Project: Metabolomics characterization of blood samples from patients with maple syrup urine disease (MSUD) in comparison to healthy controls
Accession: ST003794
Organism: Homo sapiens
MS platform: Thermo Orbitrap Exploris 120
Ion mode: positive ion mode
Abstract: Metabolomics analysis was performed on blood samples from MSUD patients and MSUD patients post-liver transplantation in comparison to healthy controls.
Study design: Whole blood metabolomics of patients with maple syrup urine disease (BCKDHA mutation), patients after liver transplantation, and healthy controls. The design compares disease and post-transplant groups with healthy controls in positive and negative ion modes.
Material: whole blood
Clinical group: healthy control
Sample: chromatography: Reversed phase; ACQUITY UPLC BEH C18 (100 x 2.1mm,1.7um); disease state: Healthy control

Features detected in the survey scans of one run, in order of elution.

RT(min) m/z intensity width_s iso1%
0.88 656.1384 6.8e5 2 19
0.88 278.0805 6.0e5 2 -
0.88 259.0937 5.8e5 2 -
0.88 263.0874 5.3e5 3 -
0.88 201.1233 4.8e5 2 -
0.88 654.1405 4.6e5 2 -
0.88 271.6866 4.6e5 1 -
0.88 327.6818 4.6e5 1 32
0.88 151.0577 4.4e5 2 -
0.88 219.1339 4.2e5 2 -
0.88 181.4601 4.2e5 1 -
0.88 316.1274 3.7e5 1 -
0.88 209.6366 3.6e5 1 -
0.88 252.1686 2.7e5 2 -
0.88 482.1076 2.3e5 2 -
0.88 256.1040 2.0e5 2 -
0.88 172.0968 1.9e5 2 -
0.88 649.2188 1.9e5 2 -
0.88 365.1279 1.8e5 2 -
0.88 320.1451 1.8e5 2 -
0.88 201.6209 1.7e5 2 -
0.88 249.6553 1.6e5 1 -
0.89 286.0968 1.7e6 2 -
0.89 201.0870 1.6e6 2 9
0.89 282.1196 1.4e6 2 12
0.89 202.5912 1.4e6 2 16
0.89 231.0975 6.3e5 2 20
0.89 199.1133 5.8e5 1 -
0.89 273.0843 5.8e5 1 -
0.89 138.0429 5.2e5 2 -
0.89 218.7904 4.6e5 2 -
0.89 461.2719 4.2e5 2 -
0.89 360.2241 3.6e5 1 -
0.89 355.1250 3.3e5 2 -
0.89 342.1312 3.0e5 2 -
0.89 237.0858 2.9e5 2 -
0.89 159.0277 2.8e5 2 -
0.89 137.0494 2.5e5 2 -
0.89 180.0998 2.4e5 2 -
0.89 137.0487 2.3e5 1 -
0.89 495.0607 2.1e5 2 -
0.89 146.0271 2.1e5 3 -
0.89 236.1680 2.1e5 2 -
0.89 184.0604 2.1e5 2 -
0.89 364.1714 2.0e5 2 -
0.89 378.1143 1.8e5 4 -
0.89 216.6262 1.7e5 3 -
0.89 129.0183 1.4e6 1 -
0.89 194.0779 9.5e5 2 23
0.89 166.0723 8.3e5 2 -
0.89 234.0972 8.1e5 2 14
0.89 404.1750 6.0e5 2 20
0.89 215.1390 5.5e5 5 -
0.89 131.0340 5.0e5 3 -
0.89 219.0975 3.1e5 2 -
0.89 223.1420 2.4e5 2 -
0.89 85.0285 2.1e5 3 -
0.89 328.0753 1.9e5 2 -
0.89 320.0910 1.8e5 2 -
0.89 416.2139 1.8e5 6 -
0.89 232.5980 1.6e5 2 -
0.89 245.1495 1.6e5 5 -
0.89 541.0814 1.6e5 2 -
0.89 263.1602 5.8e5 2 -
0.89 214.6470 5.5e5 3 24
0.89 193.0342 4.7e5 2 -
0.89 186.0761 2.4e5 6 -
0.89 154.5181 2.4e5 2 -
0.89 244.1656 2.2e5 2 -
0.89 292.1328 2.2e5 2 -
0.89 290.0178 2.2e5 2 -
0.89 98.9844 2.1e5 5 -
0.89 188.0917 1.9e5 2 -
0.89 170.1175 1.8e5 2 -
0.90 210.0608 1.7e6 2 8
0.90 147.0289 7.3e5 2 -
0.90 189.1233 6.8e5 2 -
0.90 175.0237 5.9e5 2 -
0.90 354.0965 4.8e5 2 -
0.90 352.1172 4.6e5 2 -
0.90 276.1190 4.4e5 2 -
0.90 230.9901 4.4e5 2 -
0.90 157.0132 4.4e5 2 -
0.90 216.0867 2.9e5 2 -
0.90 139.0026 2.8e5 2 -
0.90 232.1292 2.7e5 2 -
0.90 274.1398 2.1e5 2 -
0.90 230.1519 1.8e5 2 -
0.90 293.0878 7.9e5 12 -
0.90 192.0728 4.1e5 3 -
0.90 246.0971 2.1e5 3 -
0.90 199.1077 2.0e5 3 -
0.90 208.0638 1.7e5 2 -
0.91 175.1077 1.0e6 2 6
0.91 183.0675 5.2e5 2 25
0.91 187.1077 3.7e5 4 -
0.91 73.2748 3.0e5 9 -
0.91 134.0449 2.3e5 2 -
0.91 304.6015 1.9e5 4 -
0.91 74.0600 1.7e5 8 -
0.91 145.5128 1.6e5 3 -
0.91 153.0407 8.8e5 2 -
0.91 291.0823 4.8e5 2 -
0.91 246.1449 4.4e5 4 -
0.91 147.0513 3.7e5 2 -
0.91 172.1332 2.6e5 3 -
0.91 188.0553 2.0e5 2 -
0.91 218.1135 1.7e5 4 -
0.92 139.0502 9.8e5 1 9
0.92 366.0966 7.2e5 2 12
0.92 307.1499 3.1e5 2 -
0.92 121.0398 2.1e5 2 -
0.92 208.6106 1.2e6 4 18
0.92 202.1437 5.7e5 2 12
0.92 194.6313 5.6e5 2 -
0.92 302.1530 1.8e5 2 -
0.92 441.1539 1.7e5 2 -
0.93 238.0710 4.0e5 3 -
0.93 420.0199 2.2e5 2 -
0.93 227.1027 2.1e5 4 -
0.93 233.1132 2.1e5 3 -
0.93 340.0631 2.0e5 2 -
0.93 300.1208 2.0e5 2 -
0.93 330.0584 2.2e5 4 -
0.93 226.0711 1.9e5 3 -
0.93 166.0532 9.7e5 6 -
0.93 314.0846 4.8e5 3 -
0.93 256.0816 3.9e5 3 -
0.93 229.1184 1.7e5 2 -
0.94 342.6016 2.3e5 3 -
0.94 231.9750 1.9e5 3 -
0.94 232.0128 1.8e5 3 -
0.94 259.0925 1.6e6 2 9
0.94 84.0445 8.0e5 3 -
0.94 475.0520 6.6e5 2 22
0.94 152.0318 3.9e5 3 -
0.94 201.1597 3.6e5 3 -
0.94 143.5392 3.2e5 2 -
0.94 288.9487 2.7e5 8 -
0.94 425.1056 2.2e5 5 -
0.94 229.9746 1.7e5 3 -
0.95 74.0964 6.8e5 11 -
0.95 114.0551 4.4e5 4 -
0.95 134.5340 3.2e5 3 -
0.95 187.0713 2.1e5 4 -
0.95 381.9861 2.1e5 7 -
0.95 347.0177 1.9e5 4 -
0.95 312.1165 1.8e5 2 -
0.95 460.0876 1.7e5 3 -
0.95 248.1493 1.7e6 3 17
0.95 294.0957 7.1e5 6 -
0.95 162.0583 6.5e5 3 -
0.95 132.0656 4.4e5 3 -
0.95 408.1071 3.1e5 7 -
0.95 396.0091 3.0e5 4 -
0.95 242.1521 2.0e5 4 -
0.95 459.6174 1.9e5 2 47
0.95 306.7474 1.8e5 3 -
0.96 148.0968 6.0e5 2 -
0.96 258.1197 4.4e5 3 11
0.96 578.9254 2.3e5 9 -
0.96 217.1183 2.0e5 6 -
0.96 190.1438 1.8e5 3 -
0.96 73.0284 1.2e6 2 -
0.96 351.0588 4.7e5 3 14
0.96 162.0761 3.5e5 3 -
0.96 331.0451 3.0e5 10 -
0.97 344.0911 1.5e6 4 17
0.97 410.1228 3.8e5 3 15
0.97 297.1080 2.3e5 3 -
0.97 638.1003 2.1e5 8 43
0.98 193.0680 9.5e5 3 15
0.98 385.1288 3.8e5 2 18
0.98 170.0653 3.7e5 2 12
0.98 424.1021 1.5e6 5 -
0.98 98.5122 9.5e5 10 -
0.98 293.0883 6.1e5 12 -
0.98 301.4741 2.2e5 8 -
0.99 206.0482 1.7e5 5 -
0.99 99.5124 1.6e6 2 -
0.99 100.5102 6.6e5 19 -
0.99 166.0724 1.8e5 5 -
1.00 289.9664 2.9e5 5 -
1.00 245.0769 2.0e5 3 -
1.00 99.5313 7.9e5 27 -
1.00 171.0764 5.1e5 2 -
1.00 219.1339 4.6e5 3 12
1.00 113.0348 3.8e5 2 -
1.00 175.5114 1.7e5 4 -
1.00 367.9914 1.6e5 8 -
1.01 79.0179 1.5e6 11 -
1.01 236.9302 7.8e5 5 -
1.01 81.5206 5.0e5 13 -
1.01 181.0529 2.9e5 3 -
1.01 166.0260 2.8e5 5 -
1.02 99.5124 1.7e6 12 -
1.02 175.0313 6.5e5 8 -
1.02 213.1234 8.2e5 6 14
1.02 111.0204 3.7e5 15 -
1.02 118.1228 3.5e5 2 -
1.02 527.0835 4.0e5 2 -
1.02 204.0630 2.7e5 2 -
1.02 522.0772 1.8e5 2 -
1.03 118.0864 1.0e6 17 -
1.03 448.0405 5.0e5 2 -
1.03 530.1285 3.6e5 2 24
1.03 68.1292 1.2e6 1 -
1.03 91.0276 2.2e5 10 -
1.04 123.0442 1.7e6 3 12
1.04 200.1281 7.5e5 3 -
1.04 137.0791 5.4e5 3 -
1.04 183.0783 4.5e5 3 -
1.04 264.1448 3.9e5 5 -
1.04 89.5068 2.1e5 9 -
1.04 119.0493 1.1e6 3 -
1.04 335.0432 7.2e5 6 41
1.04 187.6235 5.4e5 2 -
1.04 635.1419 4.6e5 4 -
1.04 363.1550 4.0e5 3 -
1.04 711.1270 3.9e5 5 -
1.04 473.1769 2.0e5 3 -
1.05 632.1329 5.0e5 4 -
1.05 374.2399 4.7e5 3 -
1.05 958.1619 4.1e5 5 39
1.05 538.1278 4.1e5 4 -
1.05 448.2905 2.7e5 8 -
1.05 498.5576 1.8e5 1 -
1.05 76.7712 1.6e6 2 -
1.05 466.5186 5.4e5 7 -
1.05 319.0626 4.8e5 1 -
1.05 584.3071 3.3e5 4 39
1.05 276.5650 2.4e5 4 -
1.05 112.0181 2.3e5 4 -
1.05 151.0353 2.3e5 6 -
1.05 921.2358 2.2e5 4 -
1.05 83.5359 2.0e5 7 -
1.05 77.0206 1.9e5 2 -
1.05 880.1221 1.7e5 5 -
1.06 125.9864 5.4e5 37 -
1.06 242.5620 4.9e5 3 -
1.06 336.0408 4.4e5 4 -
1.06 639.6158 3.9e5 4 -
1.06 352.0809 3.6e5 3 -
1.06 381.0896 3.2e5 2 -
1.06 298.5700 1.6e6 3 30
1.06 307.5720 1.2e6 5 41
1.06 919.2357 1.0e6 3 74
1.06 82.5371 9.0e5 12 -
1.06 276.0690 3.2e5 5 -
1.06 669.0794 2.8e5 5 52
1.06 71.0291 1.7e5 5 -
1.07 503.1511 7.8e5 5 30
1.07 76.8963 4.9e5 5 -
1.07 879.1188 4.5e5 7 -
1.07 68.3510 3.2e5 4 -
1.07 236.0958 3.0e5 8 -
1.07 143.9968 3.0e5 25 -
1.07 307.5615 2.9e5 2 60
1.07 201.0328 2.9e5 3 -
1.07 132.0769 2.5e5 5 -
1.07 167.0588 2.3e5 3 -
1.07 77.0208 2.3e5 2 -
1.07 309.0786 8.9e5 3 42
1.07 68.2407 8.6e5 2 -
1.07 339.0560 6.9e5 4 -
1.07 334.0432 6.5e5 5 -
1.07 84.0439 5.5e5 3 -
1.07 298.0781 3.8e5 5 -
1.07 76.7704 3.8e5 4 -
1.07 177.0332 2.8e5 3 -
1.07 480.5848 1.6e5 4 -
1.07 275.5674 1.4e6 4 -
1.07 320.0913 1.2e6 3 15
1.07 326.5582 5.0e5 5 -
1.07 317.0843 4.7e5 18 -
1.07 632.6347 3.9e5 3 -
1.07 331.5414 3.8e5 2 -
1.07 344.0589 3.4e5 5 -
1.07 640.1169 2.8e5 4 -
1.07 73.2748 2.8e5 3 -
1.07 153.2909 2.8e5 3 -
1.07 333.0522 2.5e5 3 -
1.07 588.0378 2.4e5 5 -
1.07 501.9798 2.2e5 6 -
1.08 587.0371 1.2e6 8 38
1.08 307.5931 7.1e5 3 -
1.08 355.0741 3.7e5 3 -
1.08 333.5390 2.7e5 5 -
1.08 271.1525 2.3e5 4 -
1.08 318.5688 2.1e5 6 -
1.08 667.0783 2.1e5 3 -
1.08 666.0713 2.1e5 2 -
1.08 231.0436 1.7e5 5 -
1.08 479.5844 1.4e6 10 35
1.08 364.1173 9.3e5 13 -
1.08 68.2407 7.7e5 2 -
1.08 651.1063 4.3e5 6 -
1.08 309.5852 3.5e5 4 -
1.08 311.5437 3.5e5 5 -
1.08 334.5442 2.8e5 6 -
1.08 249.0540 2.8e5 3 -
1.08 905.2504 1.9e5 5 -
1.08 586.0398 1.6e5 2 -
1.09 269.5673 6.2e5 4 -
1.09 304.0666 5.8e5 4 -
1.09 100.0113 3.5e5 2 -
1.09 160.0968 1.8e5 2 -
1.09 316.0773 1.7e5 11 -
1.09 186.0760 1.6e5 6 -
1.09 486.5913 1.6e5 2 -
1.09 198.0526 3.1e5 3 -
1.09 231.0839 3.0e5 3 -
1.10 318.0676 4.0e5 6 -
1.10 440.0629 3.3e5 11 -
1.10 101.0235 1.9e5 2 -
1.10 315.0678 1.7e5 3 -
1.11 226.0839 4.6e5 4 -
1.11 108.5178 2.2e5 8 -
1.11 307.0356 1.7e5 2 -
1.11 181.0260 8.9e5 4 -
1.11 248.1493 8.0e5 4 18
1.11 362.1000 7.8e5 3 15
1.11 294.0956 5.7e5 27 -
1.11 182.0863 3.9e5 2 -
1.11 307.1155 2.5e5 3 -
1.11 335.5430 2.1e5 6 -
1.11 397.0925 1.7e5 3 -
1.11 329.0954 1.7e5 4 -
1.11 307.5980 5.4e5 6 -
1.11 221.0921 5.1e5 3 -
1.11 73.2748 2.7e5 2 -
1.11 89.5069 2.1e5 3 -
1.11 492.9743 1.9e5 9 -
1.12 269.1609 5.2e5 4 -
1.12 260.1605 4.9e5 4 -
1.12 327.0543 2.3e5 7 -
1.13 232.1292 3.4e5 3 -
1.13 169.0971 2.8e5 3 -
1.13 172.9774 2.1e5 14 -
1.13 247.1289 4.3e5 3 -
1.14 307.5718 4.1e5 3 -
1.14 182.0758 1.8e5 1 -
1.15 356.1470 2.0e5 9 -
1.15 293.1152 1.7e5 9 -
1.15 132.1020 7.6e5 2 -
1.15 182.9851 4.2e5 38 -
1.15 349.1174 2.4e5 4 -
1.15 314.0908 1.6e5 6 -
1.16 79.0179 1.7e6 5 -
1.16 359.1068 6.4e5 4 32
1.16 448.2905 3.2e5 5 -
1.17 340.0808 1.7e5 8 -
1.18 404.2360 4.8e5 28 -
1.18 81.5206 4.6e5 4 -
1.18 307.0617 2.0e5 2 -
1.18 113.9638 1.7e5 28 -
1.19 314.1001 3.1e5 12 -
1.19 158.0029 2.3e5 23 -
1.19 233.1495 2.2e5 4 -
1.19 262.1284 1.7e5 3 -
1.19 293.0874 5.1e5 18 -
1.19 246.1448 1.8e5 3 -
1.19 74.0600 1.8e5 5 -
1.19 315.0677 1.6e5 22 -
1.20 578.9253 2.0e5 29 -
1.20 261.1445 1.8e5 4 -
1.20 70.0125 6.0e5 8 -
1.20 235.9325 1.6e5 4 -
1.21 171.1128 3.6e5 4 -
1.21 90.0551 2.9e5 6 -
1.21 221.0591 2.8e5 3 -
1.21 312.1207 2.3e5 4 -
1.21 307.1082 1.7e5 4 -
1.22 69.0698 4.2e5 4 -
1.22 249.6316 1.8e5 5 -
1.23 398.0612 3.0e5 4 -
1.23 133.0991 4.8e5 4 -
1.25 158.9613 1.1e6 10 -
1.25 338.0654 1.8e5 2 -
1.26 70.0125 5.2e5 3 -
1.26 81.5206 3.5e5 6 -
1.26 174.0760 2.5e5 4 -
1.27 175.0313 6.7e5 14 -
1.27 88.0232 6.3e5 19 -
1.27 166.0260 3.0e5 10 -
1.27 341.0034 2.2e5 23 -
1.28 219.1339 5.5e5 4 12
1.28 175.1077 2.9e5 4 -
1.28 314.0910 1.8e5 7 -
1.29 307.0741 3.7e5 2 -
1.29 322.1066 3.5e5 5 19
1.30 158.9613 1.2e6 1 4
1.30 288.1192 2.0e5 7 -
1.31 247.1288 4.6e5 4 14
1.31 148.9771 1.7e5 4 -
1.31 185.9833 3.2e5 28 -
1.31 223.9884 3.1e5 38 -
1.32 202.1074 1.3e6 4 10
1.32 128.0194 2.9e5 17 -
1.32 237.0870 2.5e5 4 -
